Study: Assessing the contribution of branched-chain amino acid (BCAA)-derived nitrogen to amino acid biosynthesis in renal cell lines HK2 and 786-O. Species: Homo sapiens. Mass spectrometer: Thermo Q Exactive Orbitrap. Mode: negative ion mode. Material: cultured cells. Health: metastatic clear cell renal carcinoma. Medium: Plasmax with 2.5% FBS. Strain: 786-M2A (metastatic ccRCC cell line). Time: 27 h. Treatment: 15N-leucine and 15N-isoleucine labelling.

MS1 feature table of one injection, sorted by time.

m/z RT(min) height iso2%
98.024 20.51 2.3e5 -
256.890 20.51 1.2e5 -
146.965 20.55 4.0e5 -
107.934 20.58 2.2e5 -
235.904 20.58 5.2e4 -
172.957 20.60 8.5e5 -
120.972 20.64 4.0e5 -
98.024 20.64 2.3e5 -
168.961 20.66 1.2e5 -
190.918 20.66 8.7e4 -
94.964 20.68 1.3e5 -
164.939 20.71 9.3e4 -
129.092 20.73 5.3e5 -
107.934 20.73 2.1e5 -
105.936 20.75 4.4e5 -
98.024 20.75 2.4e5 -
191.019 20.75 1.6e5 -
194.952 20.75 5.2e4 -
154.959 20.77 8.3e4 -
146.965 20.79 3.2e5 -
116.035 20.79 6.7e4 -
388.833 20.79 6.4e4 -
255.900 20.79 6.1e4 -
172.970 20.81 1.7e5 -
143.915 20.83 1.8e5 -
125.900 20.83 1.4e5 -
156.943 20.86 9.0e5 -
322.862 20.86 5.7e4 -
134.961 20.88 2.7e5 -
157.123 20.92 8.5e5 -
262.144 20.92 6.8e4 -
98.024 20.94 2.3e5 -
144.975 20.96 5.7e5 -
85.029 20.96 2.2e5 -
129.092 21.12 5.1e5 -
157.123 21.16 8.5e5 -
144.975 21.16 5.5e5 -
78.919 21.16 2.1e5 -
195.905 21.22 5.6e5 -
272.883 21.22 3.1e5 -
117.928 21.22 2.3e5 -
85.029 21.22 2.2e5 -
76.970 21.22 1.7e5 -
273.882 21.22 6.5e4 -
80.917 21.24 2.7e5 -
125.900 21.29 2.1e5 -
129.092 21.31 5.4e5 -
80.917 21.31 2.5e5 -
235.121 21.31 9.6e4 -
355.187 21.31 6.0e4 -
98.024 21.33 2.6e5 -
120.972 21.35 2.7e5 -
85.029 21.42 2.2e5 -
78.919 21.42 2.2e5 -
286.238 21.42 5.5e4 -
96.977 21.46 1.8e5 -
80.917 21.48 3.1e5 -
115.040 21.48 2.1e5 -
142.917 21.48 2.0e5 -
140.919 21.48 2.0e5 -
76.970 21.48 1.8e5 -
98.025 21.52 2.4e5 -
129.092 21.65 5.4e5 -
76.970 21.65 1.5e5 -
125.900 21.69 3.0e5 -
165.894 21.74 5.6e4 -
337.905 21.74 5.3e4 -
205.159 21.76 3.0e5 -
98.025 21.78 2.3e5 -
157.123 21.82 9.1e5 -
219.164 21.85 7.9e4 -
116.928 21.87 5.7e5 -
96.969 21.87 5.4e5 -
94.993 21.89 7.1e5 -
96.969 22.02 4.6e5 -
118.918 22.04 1.2e5 -
116.928 22.10 6.8e5 -
96.969 22.10 5.2e5 -
144.975 22.13 4.9e5 -
94.993 22.15 5.6e5 -
447.832 22.15 5.7e4 -
116.928 22.19 5.1e5 -
98.025 22.21 2.3e5 -
96.969 22.30 4.4e5 -
116.928 22.32 4.6e5 -
129.092 22.34 6.1e5 -
76.970 22.36 1.5e5 -
157.123 22.38 9.4e5 -
85.029 22.41 2.4e5 -
107.934 22.43 6.2e5 -
80.917 22.45 1.9e5 -
94.993 22.47 3.9e5 -
76.970 22.51 1.6e5 -
118.918 22.56 1.3e5 -
129.092 22.60 5.5e5 -
114.936 22.62 1.9e5 -
414.846 22.64 5.7e4 -
157.123 22.66 9.1e5 -
96.969 22.73 4.0e5 -
144.975 22.75 5.2e5 -
98.025 22.75 2.4e5 -
80.917 22.75 1.7e5 -
76.970 22.75 1.6e5 -
450.841 22.75 6.4e4 -
370.872 22.75 5.4e4 -
94.992 22.80 3.0e5 -
96.969 22.82 3.8e5 -
116.928 22.84 3.2e5 -
85.029 22.84 2.3e5 -
311.891 22.86 7.0e4 -
96.969 22.90 3.7e5 -
125.900 22.92 2.7e5 -
76.970 22.97 1.7e5 -
76.970 23.12 1.7e5 -
129.092 23.14 5.5e5 -
95.980 23.20 2.4e5 -
94.993 23.20 2.3e5 -
102.056 23.20 2.0e5 -
157.123 23.23 9.3e5 -
118.918 23.29 1.0e5 -
76.970 23.31 1.5e5 -
129.092 23.42 5.7e5 -
144.975 23.42 5.0e5 -
95.980 23.42 2.3e5 -
76.970 23.42 1.6e5 -
85.029 23.46 2.4e5 -
114.936 23.57 2.2e5 -
107.934 23.61 5.5e5 -
76.970 23.61 1.4e5 -
157.123 23.63 9.2e5 -
144.975 23.74 4.6e5 -
95.980 23.76 2.3e5 -
90.971 23.83 9.3e5 -
76.970 23.91 1.5e5 -
80.917 23.91 1.4e5 -
84.009 23.94 4.7e5 -
94.993 23.94 1.5e5 -
129.092 23.96 5.9e5 -
144.975 23.98 4.3e5 -
114.936 24.00 2.1e5 -
95.980 24.04 2.1e5 -
115.040 24.04 1.8e5 -
103.999 24.06 2.7e5 -
94.992 24.11 1.3e5 -
157.123 24.17 8.9e5 -
103.999 24.17 2.9e5 -
76.970 24.17 1.5e5 -
94.993 24.34 1.2e5 -
129.092 24.41 5.7e5 -
95.980 24.43 2.3e5 -
103.999 24.45 3.0e5 -
76.970 24.45 1.7e5 -
90.971 24.54 7.2e5 -
85.029 24.54 2.3e5 -
107.934 24.56 5.5e5 -
92.025 24.62 8.5e4 -
103.999 24.67 3.3e5 -
144.975 24.73 4.5e5 -
76.970 24.75 1.5e5 -
129.092 24.80 5.9e5 -
114.936 24.80 2.3e5 -
129.092 24.95 5.6e5 -
